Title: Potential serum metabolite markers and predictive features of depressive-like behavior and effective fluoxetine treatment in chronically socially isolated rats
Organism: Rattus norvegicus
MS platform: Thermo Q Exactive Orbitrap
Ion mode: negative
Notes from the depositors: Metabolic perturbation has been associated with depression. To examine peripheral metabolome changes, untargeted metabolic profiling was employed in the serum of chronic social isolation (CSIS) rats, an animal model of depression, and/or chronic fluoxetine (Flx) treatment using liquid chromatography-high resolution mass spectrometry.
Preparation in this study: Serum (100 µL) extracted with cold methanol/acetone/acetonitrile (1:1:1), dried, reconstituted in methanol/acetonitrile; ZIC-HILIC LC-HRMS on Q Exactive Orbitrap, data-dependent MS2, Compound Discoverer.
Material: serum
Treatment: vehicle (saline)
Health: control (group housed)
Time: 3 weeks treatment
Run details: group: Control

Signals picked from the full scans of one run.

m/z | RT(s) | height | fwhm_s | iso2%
169.0879 | 794 | 8.9e3 | 175 | -
336.1412 | 798 | 3.0e4 | 27 | -
645.8023 | 798 | 2.6e4 | 20 | -
89.0069 | 798 | 1.3e4 | 77 | -
238.9319 | 798 | 9.1e3 | 53 | -
275.0319 | 801 | 1.6e5 | 13 | -
89.0481 | 801 | 5.0e4 | 23 | -
314.0187 | 801 | 2.9e4 | 20 | -
259.0130 | 801 | 2.6e4 | 10 | -
280.1037 | 801 | 1.3e4 | 37 | -
240.9112 | 801 | 1.2e4 | 185 | -
77.0156 | 801 | 1.1e4 | 23 | -
239.0346 | 804 | 8.0e4 | 13 | -
90.9340 | 804 | 1.4e4 | 244 | -
337.0128 | 804 | 9.0e3 | 33 | -
696.3271 | 808 | 2.1e5 | 13 | -
260.0886 | 808 | 6.3e4 | 10 | -
666.3219 | 808 | 4.5e4 | 17 | -
241.1308 | 808 | 4.2e4 | 13 | -
286.1771 | 808 | 3.7e4 | 20 | -
113.0006 | 808 | 3.6e4 | 879 | -
147.0423 | 808 | 3.0e4 | 13 | -
100.0050 | 808 | 2.3e4 | 146 | -
300.1200 | 808 | 1.8e4 | 10 | -
94.9258 | 808 | 1.5e4 | 47 | -
164.8370 | 808 | 9.5e3 | 47 | -
129.0570 | 811 | 3.3e5 | 47 | -
580.2785 | 811 | 3.2e5 | 20 | -
333.0593 | 811 | 2.9e5 | 13 | -
128.9343 | 811 | 1.8e5 | 116 | -
648.2002 | 811 | 4.5e4 | 20 | -
188.9870 | 811 | 4.0e4 | 17 | -
172.9587 | 811 | 3.8e4 | 110 | -
126.0209 | 811 | 3.8e4 | 33 | -
262.9894 | 811 | 2.5e4 | 77 | -
401.0467 | 811 | 2.3e4 | 33 | -
394.8903 | 811 | 1.5e4 | 47 | -
306.9993 | 811 | 1.2e4 | 57 | -
428.9614 | 811 | 1.2e4 | 23 | -
142.9829 | 811 | 1.1e4 | 60 | -
109.0308 | 811 | 1.1e4 | 30 | -
132.0678 | 811 | 1.1e4 | 83 | -
324.9239 | 811 | 1.0e4 | 40 | -
197.9638 | 811 | 1.0e4 | 60 | -
170.9451 | 811 | 9.6e3 | 20 | -
350.9453 | 811 | 8.9e3 | 20 | -
213.9110 | 811 | 8.5e3 | 47 | -
132.8691 | 814 | 4.7e5 | 50 | -
61.9883 | 814 | 4.4e5 | 17 | -
146.9398 | 814 | 2.8e5 | 126 | -
119.9483 | 814 | 4.1e4 | 60 | -
116.0367 | 814 | 3.9e4 | 508 | -
641.7936 | 814 | 3.8e4 | 13 | -
162.8950 | 814 | 1.8e4 | 77 | -
187.0088 | 814 | 1.5e4 | 50 | -
129.0318 | 814 | 1.4e4 | 57 | -
78.9588 | 814 | 1.3e4 | 30 | -
217.0834 | 814 | 1.3e4 | 33 | -
591.2693 | 814 | 1.3e4 | 20 | -
128.8794 | 814 | 1.2e4 | 37 | -
84.9436 | 814 | 1.1e4 | 53 | -
136.9110 | 814 | 9.9e3 | 43 | -
307.1147 | 818 | 3.2e4 | 13 | -
336.8587 | 818 | 2.5e4 | 132 | -
112.0054 | 818 | 1.2e4 | 50 | -
165.0315 | 818 | 9.8e3 | 188 | -
786.3521 | 821 | 4.1e4 | 13 | -
360.9741 | 821 | 2.4e4 | 47 | -
126.8823 | 821 | 1.8e4 | 43 | -
384.9353 | 821 | 1.7e4 | 57 | -
724.8383 | 821 | 1.5e4 | 17 | -
211.9141 | 821 | 1.5e4 | 57 | -
299.9190 | 821 | 1.0e4 | 33 | -
61.9883 | 824 | 4.6e5 | 13 | -
174.0028 | 824 | 3.9e5 | 67 | -
146.9671 | 824 | 2.4e5 | 50 | -
86.0002 | 824 | 2.2e5 | 30 | -
258.0387 | 824 | 1.2e5 | 13 | -
129.9769 | 824 | 8.2e4 | 67 | -
215.0334 | 824 | 6.8e4 | 63 | -
242.0521 | 824 | 5.1e4 | 53 | -
160.8431 | 824 | 3.5e4 | 27 | -
171.0074 | 824 | 3.3e4 | 33 | -
110.9866 | 824 | 3.1e4 | 37 | -
162.8402 | 824 | 3.0e4 | 43 | -
220.0079 | 824 | 3.0e4 | 93 | -
292.9865 | 824 | 2.8e4 | 47 | -
112.9912 | 824 | 2.2e4 | 33 | -
244.0940 | 824 | 2.2e4 | 13 | -
92.9286 | 824 | 1.9e4 | 60 | -
160.8979 | 824 | 1.5e4 | 93 | -
121.9454 | 824 | 1.4e4 | 50 | -
259.1198 | 824 | 1.1e4 | 13 | -
293.0489 | 824 | 9.8e3 | 60 | -
114.0291 | 824 | 8.5e3 | 20 | -
161.0578 | 828 | 5.6e4 | 13 | -
180.0788 | 828 | 4.2e4 | 13 | -
232.0942 | 828 | 3.6e4 | 20 | -
136.0892 | 828 | 3.5e4 | 13 | -
564.3305 | 828 | 1.1e4 | 86 | -
333.0592 | 831 | 3.1e5 | 13 | -
166.0155 | 831 | 1.6e4 | 133 | -
135.0312 | 834 | 3.3e5 | 47 | -
78.9583 | 834 | 2.5e4 | 13 | -
506.0624 | 834 | 1.2e4 | 26 | -
180.9245 | 834 | 1.2e4 | 50 | -
294.1791 | 834 | 1.1e4 | 120 | -
119.0264 | 834 | 1.1e4 | 109 | -
559.2038 | 838 | 3.1e5 | 13 | -
370.0883 | 838 | 3.0e5 | 17 | -
346.1273 | 838 | 1.6e5 | 17 | -
627.1918 | 838 | 9.2e4 | 13 | -
292.0724 | 838 | 8.3e4 | 17 | -
356.0987 | 838 | 7.1e4 | 13 | -
89.0032 | 838 | 7.0e4 | 37 | -
319.0912 | 838 | 4.4e4 | 17 | -
168.0441 | 838 | 3.8e4 | 13 | -
75.5269 | 838 | 3.3e4 | 13 | -
695.1796 | 838 | 2.9e4 | 13 | -
448.0313 | 838 | 2.9e4 | 17 | -
163.9093 | 838 | 2.8e4 | 23 | -
402.0254 | 838 | 2.4e4 | 17 | -
152.9970 | 838 | 2.4e4 | 17 | -
294.0692 | 838 | 2.4e4 | 17 | -
243.0274 | 838 | 2.3e4 | 13 | -
186.9236 | 838 | 1.9e4 | 20 | -
259.1046 | 838 | 1.5e4 | 17 | -
416.0815 | 838 | 1.4e4 | 16 | -
188.9214 | 838 | 1.4e4 | 26 | -
172.0989 | 838 | 1.1e4 | 33 | -
191.9947 | 838 | 1.0e4 | 92 | -
125.0369 | 838 | 8.4e3 | 178 | -
75.0090 | 841 | 4.2e5 | 125 | -
155.8753 | 841 | 1.8e5 | 43 | -
157.8731 | 841 | 8.6e4 | 50 | -
438.0757 | 841 | 4.8e4 | 23 | -
124.0086 | 841 | 3.4e4 | 63 | -
247.0436 | 841 | 3.2e4 | 30 | -
159.8705 | 841 | 2.7e4 | 40 | -
204.0486 | 841 | 1.9e4 | 26 | -
414.1144 | 841 | 1.8e4 | 20 | -
165.9068 | 841 | 1.7e4 | 27 | -
127.0413 | 841 | 1.5e4 | 131 | -
470.0127 | 841 | 1.4e4 | 13 | -
482.1019 | 841 | 1.2e4 | 20 | -
360.0595 | 841 | 1.2e4 | 20 | -
134.0372 | 841 | 1.0e4 | 33 | -
588.3313 | 841 | 8.4e3 | 56 | -
89.0021 | 844 | 6.6e4 | 13 | -
270.0911 | 844 | 3.0e4 | 123 | -
661.3056 | 844 | 1.6e4 | 26 | -
152.0033 | 844 | 1.2e4 | 62 | -
77.0157 | 844 | 1.1e4 | 53 | -
166.0518 | 844 | 1.1e4 | 43 | -
162.0207 | 844 | 1.0e4 | 76 | -
89.0157 | 848 | 5.7e4 | 46 | -
89.0082 | 848 | 1.7e4 | 106 | -
199.0232 | 848 | 1.0e4 | 66 | -
108.0466 | 848 | 1.0e4 | 76 | -
215.0104 | 848 | 8.9e3 | 148 | -
132.8691 | 851 | 4.9e5 | 39 | -
101.0254 | 851 | 3.6e5 | 46 | -
134.8662 | 851 | 3.5e5 | 152 | -
89.0035 | 851 | 5.6e4 | 23 | -
89.0340 | 851 | 5.2e4 | 36 | -
195.9928 | 851 | 2.8e4 | 39 | -
238.9499 | 851 | 1.9e4 | 86 | -
148.9811 | 851 | 1.9e4 | 115 | -
306.9995 | 851 | 1.4e4 | 33 | -
145.0995 | 851 | 1.3e4 | 23 | -
674.3362 | 851 | 9.8e3 | 23 | -
123.0294 | 851 | 9.6e3 | 141 | -
324.9240 | 851 | 9.0e3 | 46 | -
174.0028 | 854 | 4.2e5 | 105 | -
118.9054 | 854 | 1.5e5 | 20 | -
136.8644 | 854 | 1.4e5 | 192 | -
116.9085 | 854 | 1.3e5 | 23 | -
237.0555 | 854 | 4.0e4 | 13 | -
220.0079 | 854 | 1.7e4 | 30 | -
316.9477 | 854 | 1.5e4 | 46 | -
342.9573 | 854 | 1.1e4 | 108 | -
157.0879 | 854 | 9.7e3 | 178 | -
293.0488 | 854 | 8.4e3 | 115 | -
89.0026 | 857 | 7.4e4 | 36 | -
89.0469 | 857 | 6.8e4 | 13 | -
711.8293 | 857 | 3.3e4 | 16 | -
207.9191 | 857 | 1.1e4 | 142 | -
292.9865 | 861 | 1.6e4 | 30 | -
94.9258 | 861 | 1.3e4 | 115 | -
326.9033 | 861 | 1.1e4 | 115 | -
711.2208 | 861 | 1.0e4 | 20 | -
164.0364 | 861 | 8.7e3 | 145 | -
78.9191 | 861 | 8.5e3 | 56 | -
227.1155 | 864 | 4.0e5 | 16 | -
242.0521 | 864 | 6.0e4 | 115 | -
217.0302 | 864 | 2.7e4 | 115 | -
89.0419 | 864 | 1.7e4 | 23 | -
294.1129 | 867 | 4.4e4 | 13 | -
234.9550 | 867 | 1.3e4 | 123 | -
139.0161 | 867 | 9.3e3 | 96 | -
215.0334 | 871 | 9.5e4 | 112 | -
243.1713 | 871 | 2.6e4 | 13 | -
158.9726 | 871 | 1.0e4 | 16 | -
118.0173 | 874 | 1.2e4 | 136 | -
205.0029 | 877 | 1.4e4 | 62 | -
228.9637 | 877 | 1.2e4 | 56 | -
126.9063 | 877 | 1.0e4 | 59 | -
199.9791 | 877 | 9.3e3 | 13 | -
131.0475 | 877 | 8.9e3 | 16 | -
129.0571 | 880 | 3.3e5 | 20 | -
224.0781 | 880 | 1.5e5 | 16 | -
214.0494 | 880 | 1.0e5 | 16 | -
203.0055 | 880 | 8.7e4 | 82 | -
268.1037 | 880 | 6.5e4 | 13 | -
270.9922 | 880 | 3.4e4 | 69 | -
131.9857 | 880 | 3.1e4 | 72 | -
216.0461 | 880 | 2.5e4 | 16 | -
241.0681 | 880 | 2.0e4 | 16 | -
221.9737 | 880 | 2.0e4 | 16 | -
131.0838 | 880 | 2.0e4 | 20 | -
294.9532 | 880 | 1.8e4 | 66 | -
338.9794 | 880 | 1.8e4 | 56 | -
362.9408 | 880 | 9.6e3 | 62 | -
197.1051 | 884 | 3.3e4 | 13 | -
304.9087 | 884 | 2.2e4 | 75 | -
158.9861 | 884 | 1.3e4 | 23 | -
383.0056 | 884 | 1.2e4 | 33 | -
208.9616 | 884 | 1.2e4 | 69 | -
340.9602 | 884 | 1.1e4 | 39 | -
77.0155 | 884 | 8.8e3 | 46 | -
132.8691 | 887 | 4.4e5 | 23 | -
130.9848 | 887 | 2.5e5 | 43 | 14
159.9803 | 887 | 2.3e5 | 72 | 4
226.9665 | 887 | 6.8e4 | 62 | -
102.9898 | 887 | 4.5e4 | 75 | -
272.9588 | 887 | 4.0e4 | 39 | -
129.0207 | 887 | 3.6e4 | 26 | -
138.8613 | 887 | 2.9e4 | 135 | -
148.9508 | 887 | 2.7e4 | 59 | -
129.0057 | 887 | 2.2e4 | 56 | -
175.9696 | 887 | 1.4e4 | 75 | -
150.9481 | 887 | 1.2e4 | 46 | -
253.1195 | 887 | 1.2e4 | 23 | -
118.0061 | 887 | 1.1e4 | 152 | -
174.8296 | 887 | 9.9e3 | 39 | -
270.9797 | 887 | 9.0e3 | 49 | -
89.0224 | 890 | 3.0e5 | 26 | -
71.0139 | 890 | 1.2e5 | 66 | -
258.1458 | 890 | 6.3e4 | 20 | -
157.0002 | 890 | 6.2e4 | 59 | -
89.0153 | 890 | 5.7e4 | 20 | -
126.8823 | 890 | 5.5e4 | 56 | -
166.8341 | 890 | 9.3e3 | 26 | -
185.8460 | 890 | 9.2e3 | 26 | -
174.8658 | 890 | 8.6e3 | 102 | -
201.1364 | 894 | 3.6e5 | 13 | -
128.9343 | 894 | 2.1e5 | 23 | -
172.9950 | 894 | 3.5e4 | 62 | -
172.8686 | 894 | 3.4e4 | 62 | -
315.0184 | 894 | 1.8e4 | 62 | -
269.1231 | 894 | 1.8e4 | 13 | -
171.9479 | 894 | 1.7e4 | 118 | -
172.8311 | 894 | 1.6e4 | 46 | -
136.9110 | 894 | 1.2e4 | 75 | -
173.9976 | 894 | 9.4e3 | 92 | -
210.0705 | 894 | 8.6e3 | 29 | -
204.0059 | 897 | 1.5e4 | 56 | -
221.1551 | 897 | 8.9e3 | 89 | -
143.0361 | 900 | 4.3e4 | 273 | -
112.9387 | 900 | 4.0e4 | 13 | -
129.0207 | 900 | 3.5e4 | 125 | -
168.8372 | 900 | 2.6e4 | 36 | -
127.0048 | 900 | 1.0e4 | 43 | -
132.8691 | 903 | 4.5e5 | 23 | -
160.8430 | 903 | 2.3e5 | 33 | -
162.8401 | 903 | 2.3e5 | 36 | -
86.0002 | 903 | 2.0e5 | 30 | -
235.9265 | 903 | 1.2e5 | 16 | -
164.8370 | 903 | 8.3e4 | 33 | -
187.8617 | 903 | 5.1e4 | 36 | -
170.8718 | 903 | 5.0e4 | 62 | -
170.8342 | 903 | 4.5e4 | 36 | -
128.8794 | 903 | 3.7e4 | 62 | -
189.8589 | 903 | 3.2e4 | 43 | -
121.9454 | 903 | 2.3e4 | 95 | -
197.8903 | 903 | 2.3e4 | 16 | -
207.9319 | 903 | 1.8e4 | 20 | -
183.8490 | 903 | 1.7e4 | 13 | -
197.0229 | 903 | 1.7e4 | 118 | -
260.1248 | 903 | 1.3e4 | 13 | -
159.8797 | 903 | 1.2e4 | 52 | -
141.8691 | 903 | 1.2e4 | 49 | -
209.0559 | 903 | 8.6e3 | 29 | -
334.8797 | 903 | 8.5e3 | 36 | -
195.0894 | 907 | 8.1e4 | 16 | -
89.0473 | 907 | 7.4e4 | 30 | -
80.9752 | 907 | 2.1e4 | 306 | -
296.1226 | 907 | 1.7e4 | 13 | -
191.9293 | 907 | 1.3e4 | 122 | -
80.9172 | 907 | 9.4e3 | 75 | -
101.0254 | 910 | 3.9e5 | 26 | -
274.1408 | 910 | 1.5e5 | 16 | -
119.9483 | 910 | 5.8e4 | 108 | -
158.0010 | 910 | 8.8e3 | 66 | -
126.9372 | 913 | 3.2e5 | 20 | -
217.1197 | 913 | 1.2e5 | 13 | -
89.0347 | 913 | 6.9e4 | 26 | -
89.0146 | 913 | 4.5e4 | 23 | -
223.1092 | 913 | 4.1e4 | 20 | -
211.9141 | 913 | 2.1e4 | 108 | -
221.0606 | 916 | 8.4e4 | 16 | -
214.1315 | 916 | 7.6e4 | 16 | -
315.1674 | 916 | 6.4e4 | 16 | -
286.1042 | 916 | 2.0e4 | 13 | -
239.0168 | 920 | 3.0e5 | 16 | -
243.0237 | 920 | 1.3e5 | 16 | -
247.0309 | 920 | 7.1e4 | 16 | -
254.1122 | 920 | 3.3e4 | 16 | -
260.9984 | 920 | 3.3e4 | 16 | -
241.0127 | 920 | 2.6e4 | 20 | -
265.0055 | 920 | 1.6e4 | 13 | -
89.0282 | 923 | 2.7e5 | 16 | -
135.0311 | 923 | 1.1e5 | 20 | -
283.1046 | 923 | 6.1e4 | 16 | -
194.1396 | 923 | 3.5e4 | 13 | -
213.9111 | 923 | 1.1e4 | 108 | -
123.0101 | 923 | 9.6e3 | 59 | -
61.9883 | 926 | 5.5e5 | 20 | -
71.0139 | 926 | 1.2e5 | 72 | -
187.1207 | 926 | 1.1e5 | 13 | -
122.0737 | 926 | 2.4e4 | 30 | -
92.9286 | 926 | 2.2e4 | 105 | -
131.0838 | 926 | 2.1e4 | 20 | -
166.0631 | 926 | 2.0e4 | 36 | -
301.1517 | 926 | 2.0e4 | 10 | -
242.1151 | 926 | 1.8e4 | 13 | -
118.0062 | 926 | 1.1e4 | 13 | -
257.1257 | 930 | 5.6e4 | 13 | -
89.0145 | 930 | 4.2e4 | 36 | -
92.0349 | 933 | 5.6e5 | 20 | -
286.1885 | 933 | 6.0e4 | 13 | -
197.9638 | 933 | 1.4e4 | 39 | -
232.9757 | 933 | 1.0e4 | 36 | -
132.8691 | 936 | 4.1e5 | 36 | -
146.9671 | 936 | 3.9e5 | 112 | -
86.0002 | 936 | 1.6e5 | 43 | -
180.9005 | 936 | 2.5e4 | 191 | -
89.0423 | 936 | 1.2e4 | 16 | -
188.0572 | 936 | 1.0e4 | 128 | -
344.1939 | 936 | 9.5e3 | 13 | -
244.1303 | 939 | 8.3e4 | 16 | -
188.9499 | 939 | 5.5e4 | 131 | -
284.1615 | 939 | 3.0e4 | 26 | -
94.0054 | 939 | 1.1e4 | 52 | -
200.1413 | 939 | 1.1e4 | 13 | -
302.1470 | 943 | 1.7e5 | 13 | -
89.0030 | 943 | 7.4e4 | 39 | -
185.0130 | 943 | 2.0e4 | 62 | -
171.9873 | 943 | 1.3e4 | 43 | -
123.9477 | 943 | 1.2e4 | 43 | -
218.9826 | 943 | 1.1e4 | 66 | -
110.0010 | 943 | 9.1e3 | 82 | -
75.0089 | 946 | 3.7e5 | 26 | -
172.1101 | 946 | 2.3e5 | 13 | -
145.0994 | 946 | 6.3e4 | 20 | -
66.0097 | 946 | 5.7e4 | 33 | -
187.1287 | 946 | 1.6e4 | 20 | -
94.9815 | 946 | 1.0e4 | 23 | -
122.8997 | 946 | 9.4e3 | 108 | -
160.8430 | 949 | 3.7e5 | 16 | -
162.8401 | 949 | 3.5e5 | 16 | 31
116.9085 | 949 | 1.7e5 | 92 | -
118.9054 | 949 | 1.6e5 | 125 | -
187.8617 | 949 | 1.0e5 | 16 | -
178.9212 | 949 | 7.7e4 | 36 | -
89.0477 | 949 | 6.9e4 | 36 | -
98.9567 | 949 | 6.0e4 | 20 | -
189.8588 | 949 | 5.7e4 | 16 | -
201.1251 | 949 | 5.7e4 | 13 | -
214.8977 | 949 | 3.4e4 | 33 | -
180.9183 | 949 | 2.5e4 | 92 | -
216.8944 | 949 | 2.3e4 | 43 | -
196.8854 | 949 | 1.9e4 | 16 | -
183.8492 | 949 | 1.6e4 | 13 | -
161.8768 | 949 | 1.4e4 | 66 | -
166.8341 | 949 | 1.4e4 | 30 | -
197.8906 | 949 | 1.2e4 | 33 | -
63.9925 | 949 | 1.1e4 | 39 | -
129.0319 | 949 | 1.0e4 | 115 | -
185.8461 | 949 | 9.2e3 | 26 | -
91.0293 | 953 | 2.5e5 | 23 | -
203.1044 | 953 | 9.8e4 | 13 | -
164.9483 | 953 | 3.7e4 | 13 | -
160.8979 | 953 | 2.7e4 | 131 | -
158.8477 | 953 | 2.3e4 | 16 | -
297.1203 | 953 | 2.1e4 | 10 | -
216.9097 | 953 | 1.8e4 | 13 | -
159.8797 | 953 | 1.7e4 | 13 | -
141.8691 | 953 | 1.6e4 | 30 | -
186.9302 | 953 | 1.5e4 | 16 | -
